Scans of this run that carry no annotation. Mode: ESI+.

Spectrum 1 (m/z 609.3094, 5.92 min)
{"masses": [124.072, 138.087, 164.065, 179.090, 180.096, 181.098, 182.075, 182.100, 287.129, 303.161, 304.164, 305.168, 317.140, 347.146, 361.162, 468.231, 482.214, 484.230, 485.233], "heights": [6, 1, 3, 1, 100, 10, 4, 1, 3, 42, 9, 1, 3, 2, 1, 1, 1, 4, 1]}

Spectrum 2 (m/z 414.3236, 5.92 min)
{"masses": [108.079, 112.072, 138.048, 138.084, 149.128, 161.127, 166.085, 167.084, 168.095, 180.095, 188.064, 190.080, 198.086, 216.102, 230.080, 237.088, 237.130, 273.111, 290.122, 356.107, 412.227, 414.322], "heights": [23, 51, 15, 14, 19, 14, 29, 15, 36, 50, 14, 14, 14, 15, 15, 16, 17, 14, 19, 15, 14, 100]}

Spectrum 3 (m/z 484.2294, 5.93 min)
{"masses": [110.059, 119.084, 152.066, 153.068, 166.082, 168.094, 171.110, 180.095, 181.095, 194.076, 253.124, 271.134, 299.130, 303.163, 313.144, 314.162, 331.154, 332.156, 359.149, 360.152, 361.158, 455.169], "heights": [4, 4, 16, 4, 15, 7, 4, 27, 4, 11, 5, 8, 7, 5, 5, 6, 41, 13, 100, 27, 8, 4]}

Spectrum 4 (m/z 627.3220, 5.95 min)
{"masses": [148.072, 168.097, 180.098, 202.078, 275.131, 291.161, 292.165, 293.178, 301.144, 303.162, 327.122, 329.135, 329.171, 377.166, 466.228, 467.230, 468.232, 469.236, 484.225, 502.240, 593.323, 609.319], "heights": [24, 61, 100, 21, 20, 96, 32, 56, 27, 29, 22, 36, 23, 86, 42, 21, 46, 31, 30, 43, 24, 21]}

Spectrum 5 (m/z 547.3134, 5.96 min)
{"masses": [126.087, 149.054, 166.085, 168.099, 180.096, 201.094, 203.127, 210.107, 225.130, 265.134, 271.134, 273.142, 298.155, 299.168, 300.171, 301.172, 422.231, 423.241, 424.247, 530.341, 545.328, 547.319], "heights": [3, 2, 3, 3, 8, 2, 2, 3, 2, 3, 2, 2, 11, 100, 43, 4, 8, 12, 5, 2, 4, 13]}

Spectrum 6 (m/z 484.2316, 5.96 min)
{"masses": [105.068, 150.088, 152.063, 166.079, 168.098, 180.097, 191.025, 201.153, 217.117, 234.151, 242.048, 271.202, 293.180, 299.129, 314.162, 331.158, 359.152, 359.204, 360.136, 361.173, 428.306, 482.256], "heights": [36, 31, 34, 44, 38, 85, 30, 27, 32, 27, 28, 33, 28, 26, 33, 26, 100, 27, 79, 32, 37, 28]}

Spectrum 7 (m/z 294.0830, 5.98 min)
{"masses": [108.077, 109.082, 115.053, 116.056, 128.047, 133.060, 149.010, 150.017, 150.050, 156.079, 165.024, 166.039, 168.096, 173.126, 177.007, 179.010, 184.072, 185.074, 213.075, 220.047, 221.050, 222.044], "heights": [25, 19, 21, 22, 16, 31, 100, 16, 16, 18, 14, 13, 25, 13, 17, 14, 18, 14, 13, 62, 18, 26]}

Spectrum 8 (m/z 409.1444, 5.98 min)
{"masses": [165.006, 167.003, 170.056, 178.037, 206.032, 208.029, 208.056, 209.060, 220.047, 222.044, 232.047, 238.057, 239.061, 240.054, 248.041, 260.042, 288.035, 294.083, 303.083, 334.077, 336.074, 377.118], "heights": [32, 11, 37, 15, 100, 26, 85, 10, 56, 17, 15, 59, 11, 20, 30, 22, 14, 42, 17, 52, 16, 24]}

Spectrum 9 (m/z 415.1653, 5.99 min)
{"masses": [123.040, 133.100, 150.086, 150.127, 161.130, 162.095, 168.097, 173.132, 175.106, 180.095, 185.017, 193.114, 205.114, 208.059, 240.073, 244.029, 245.034, 273.210, 293.180, 394.305, 412.305, 415.165], "heights": [3, 4, 3, 3, 3, 3, 4, 4, 4, 6, 7, 9, 3, 3, 4, 100, 21, 3, 3, 3, 4, 25]}

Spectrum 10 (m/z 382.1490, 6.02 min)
{"masses": [119.081, 155.067, 157.067, 159.075, 161.056, 162.093, 165.017, 177.128, 180.096, 182.046, 183.049, 183.118, 184.042, 194.045, 211.110, 250.107, 251.109, 252.106, 253.106, 256.129, 313.017, 382.146], "heights": [8, 9, 6, 6, 8, 6, 13, 6, 6, 100, 11, 9, 6, 27, 7, 82, 12, 6, 7, 7, 6, 12]}

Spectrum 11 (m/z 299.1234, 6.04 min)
{"masses": [105.071, 107.048, 133.063, 133.101, 134.068, 137.082, 142.121, 145.063, 159.080, 165.061, 183.133, 211.151, 215.076, 225.130, 235.110, 237.043, 239.218, 250.121, 251.136, 263.099, 282.085, 285.159], "heights": [25, 100, 58, 15, 12, 14, 12, 30, 12, 14, 17, 12, 15, 14, 19, 14, 13, 11, 15, 15, 12, 15]}

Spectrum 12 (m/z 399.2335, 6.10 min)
{"masses": [107.051, 108.053, 108.083, 109.085, 122.099, 126.093, 150.093, 151.096, 166.088, 167.094, 168.104, 169.107, 180.103, 214.124, 233.167, 274.146, 275.178, 276.181, 293.190, 294.192], "heights": [33, 2, 25, 2, 1, 3, 19, 2, 4, 1, 100, 10, 2, 3, 4, 14, 9, 1, 12, 2]}

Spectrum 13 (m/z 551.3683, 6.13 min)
{"masses": [122.098, 126.094, 136.114, 166.089, 180.105, 299.180, 300.187, 301.196, 302.199, 303.177, 303.198, 424.264, 425.272, 426.283, 427.285, 428.289, 549.353, 551.369], "heights": [2, 3, 2, 2, 3, 9, 21, 58, 12, 2, 1, 2, 3, 100, 31, 5, 4, 56]}

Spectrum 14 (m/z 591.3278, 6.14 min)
{"masses": [133.090, 180.104, 299.143, 300.148, 300.186, 301.156, 314.112, 332.120, 343.131, 343.161, 344.177, 345.185, 450.163, 457.206, 464.224, 466.242, 467.244, 468.172, 468.246, 470.274, 589.311, 591.330], "heights": [3, 9, 42, 8, 3, 3, 3, 14, 3, 3, 3, 12, 6, 3, 6, 100, 35, 5, 5, 15, 3, 24]}

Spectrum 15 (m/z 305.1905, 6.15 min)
{"masses": [105.072, 107.074, 108.081, 109.098, 120.081, 122.099, 123.103, 126.092, 134.099, 136.077, 136.114, 138.092, 148.080, 164.074, 164.107, 166.089, 175.119, 180.105, 181.106, 182.120, 183.123, 247.183], "heights": [8, 6, 13, 6, 16, 74, 16, 28, 9, 8, 12, 14, 6, 12, 23, 7, 6, 82, 11, 100, 17, 18]}

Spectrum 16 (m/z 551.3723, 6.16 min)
{"masses": [122.099, 126.094, 136.115, 166.089, 180.104, 259.185, 299.181, 300.188, 301.198, 302.201, 303.181, 424.268, 425.275, 426.285, 427.287, 428.289, 549.354, 551.372], "heights": [2, 3, 2, 3, 3, 1, 6, 12, 66, 12, 2, 1, 2, 100, 27, 4, 2, 48]}

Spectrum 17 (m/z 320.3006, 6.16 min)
{"masses": [91.057, 105.070, 108.084, 133.069, 134.102, 136.114, 148.079, 152.107, 168.141, 171.118, 178.126, 194.121, 196.098, 196.138, 197.143, 199.114, 210.224, 211.133, 228.236, 229.239, 271.154, 320.303], "heights": [45, 14, 18, 34, 14, 56, 13, 13, 37, 17, 24, 13, 13, 40, 13, 14, 16, 15, 91, 15, 15, 100]}

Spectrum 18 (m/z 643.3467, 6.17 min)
{"masses": [126.095, 150.093, 162.092, 166.091, 168.106, 180.106, 221.144, 275.180, 289.128, 293.190, 303.177, 306.131, 307.136, 309.192, 375.161, 414.211, 432.222, 500.247, 518.262, 519.274, 641.332, 643.346], "heights": [26, 30, 25, 34, 26, 100, 27, 38, 24, 35, 47, 27, 25, 25, 30, 29, 28, 71, 60, 26, 27, 72]}

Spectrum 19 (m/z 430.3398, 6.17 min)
{"masses": [126.092, 127.075, 132.998, 137.063, 138.091, 140.109, 141.059, 146.029, 147.035, 150.094, 157.108, 166.090, 168.106, 180.106, 185.103, 204.107, 254.124, 273.228, 340.166, 412.332, 414.346, 430.334], "heights": [30, 18, 20, 23, 20, 18, 20, 61, 23, 24, 29, 39, 59, 100, 18, 19, 24, 20, 23, 23, 50, 43]}

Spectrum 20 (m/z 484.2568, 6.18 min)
{"masses": [108.084, 135.083, 150.094, 152.078, 161.135, 164.077, 166.089, 167.093, 168.072, 168.105, 180.107, 181.108, 271.210, 287.183, 288.185, 315.178, 316.180, 317.187, 335.165, 347.172, 359.176, 410.303], "heights": [25, 3, 15, 4, 4, 4, 18, 3, 3, 5, 43, 5, 4, 55, 10, 100, 28, 7, 5, 4, 3, 3]}

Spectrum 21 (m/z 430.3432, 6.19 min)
{"masses": [105.072, 107.053, 112.080, 133.107, 137.005, 139.097, 140.110, 146.029, 149.101, 159.115, 166.088, 168.106, 180.107, 211.146, 260.178, 265.126, 273.230, 291.179, 304.167, 412.332, 413.332, 414.347], "heights": [13, 19, 25, 14, 13, 13, 14, 28, 13, 17, 16, 18, 58, 13, 14, 13, 16, 16, 17, 100, 27, 53]}

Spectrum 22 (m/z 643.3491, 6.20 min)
{"masses": [102.070, 124.076, 126.094, 133.088, 148.079, 150.094, 155.104, 166.092, 168.108, 177.115, 180.105, 206.085, 210.116, 275.181, 291.175, 293.193, 303.176, 315.145, 331.174, 500.253, 518.261, 643.351], "heights": [39, 37, 38, 52, 27, 56, 28, 50, 65, 50, 100, 54, 37, 38, 82, 55, 52, 29, 31, 59, 38, 45]}

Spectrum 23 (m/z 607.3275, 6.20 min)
{"masses": [124.079, 180.106, 181.107, 182.087, 287.147, 299.149, 301.161, 303.177, 304.183, 312.149, 345.154, 347.167, 421.252, 438.249, 462.217, 464.231, 465.234, 466.240, 484.261, 587.301, 589.323, 590.312], "heights": [8, 100, 15, 8, 10, 17, 22, 39, 9, 7, 9, 7, 9, 7, 9, 27, 23, 13, 13, 10, 16, 9]}

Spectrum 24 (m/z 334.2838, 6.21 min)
{"masses": [88.110, 91.057, 92.059, 105.074, 119.089, 121.067, 157.103, 180.104, 187.156, 192.104, 203.200, 207.115, 210.114, 224.211, 239.058, 239.148, 242.217, 243.222, 244.221, 252.138, 265.103, 334.282], "heights": [3, 32, 4, 4, 6, 3, 3, 6, 5, 5, 3, 3, 5, 4, 3, 4, 100, 16, 4, 3, 3, 86]}

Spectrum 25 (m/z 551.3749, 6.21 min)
{"masses": [126.095, 136.077, 137.073, 166.088, 180.107, 227.162, 241.179, 299.183, 300.191, 301.197, 302.203, 303.184, 303.198, 303.205, 424.273, 425.280, 426.287, 427.291, 428.295, 548.375, 549.363, 551.375], "heights": [4, 2, 2, 4, 10, 2, 3, 44, 100, 70, 11, 2, 3, 2, 10, 16, 96, 31, 3, 3, 24, 50]}

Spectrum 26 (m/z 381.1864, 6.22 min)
{"masses": [99.050, 121.099, 131.084, 147.048, 155.073, 159.121, 175.113, 180.106, 189.067, 192.077, 199.158, 205.083, 206.090, 207.098, 217.092, 263.088, 264.091, 281.097, 292.091, 309.095, 379.258, 381.187], "heights": [9, 9, 10, 10, 23, 10, 10, 19, 10, 11, 10, 9, 21, 10, 11, 100, 31, 24, 9, 18, 10, 9]}

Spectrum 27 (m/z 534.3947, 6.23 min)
{"masses": [102.070, 121.069, 124.083, 126.093, 133.088, 134.093, 136.117, 146.097, 155.102, 164.111, 168.109, 175.098, 177.117, 180.106, 199.154, 244.104, 408.198, 456.363, 474.373, 481.274, 531.382, 534.396], "heights": [22, 25, 41, 20, 100, 17, 19, 27, 19, 20, 18, 18, 53, 57, 18, 35, 26, 17, 29, 20, 17, 27]}

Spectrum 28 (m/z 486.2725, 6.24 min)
{"masses": [140.109, 161.138, 180.106, 182.083, 253.147, 254.150, 255.151, 255.218, 273.227, 287.145, 301.159, 329.155, 345.153, 346.160, 361.185, 362.191, 383.303, 412.331, 426.247, 430.341, 472.355, 486.273], "heights": [8, 10, 13, 14, 100, 29, 7, 9, 16, 6, 7, 6, 13, 20, 37, 10, 10, 17, 9, 37, 8, 55]}

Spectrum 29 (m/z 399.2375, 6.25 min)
{"masses": [107.052, 108.083, 109.087, 126.097, 150.095, 151.096, 152.115, 159.120, 166.090, 168.105, 169.107, 180.111, 211.149, 233.171, 259.125, 272.136, 273.132, 274.149, 275.181, 293.196, 351.175, 352.186], "heights": [22, 22, 8, 9, 29, 6, 5, 7, 7, 100, 10, 10, 7, 9, 6, 17, 6, 14, 21, 10, 7, 7]}

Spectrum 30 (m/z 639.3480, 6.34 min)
{"masses": [126.091, 166.089, 168.067, 180.104, 181.108, 182.109, 232.101, 305.191, 345.184, 347.165, 348.168, 349.172, 470.272, 471.276], "heights": [1, 1, 6, 100, 12, 1, 1, 3, 2, 37, 9, 2, 9, 3]}

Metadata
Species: Homo sapiens
MS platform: maXis
Study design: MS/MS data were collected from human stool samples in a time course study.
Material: stool
Method: maXis instrument, MS/MS
Data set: Human Stool Study from Human Stool
Accession: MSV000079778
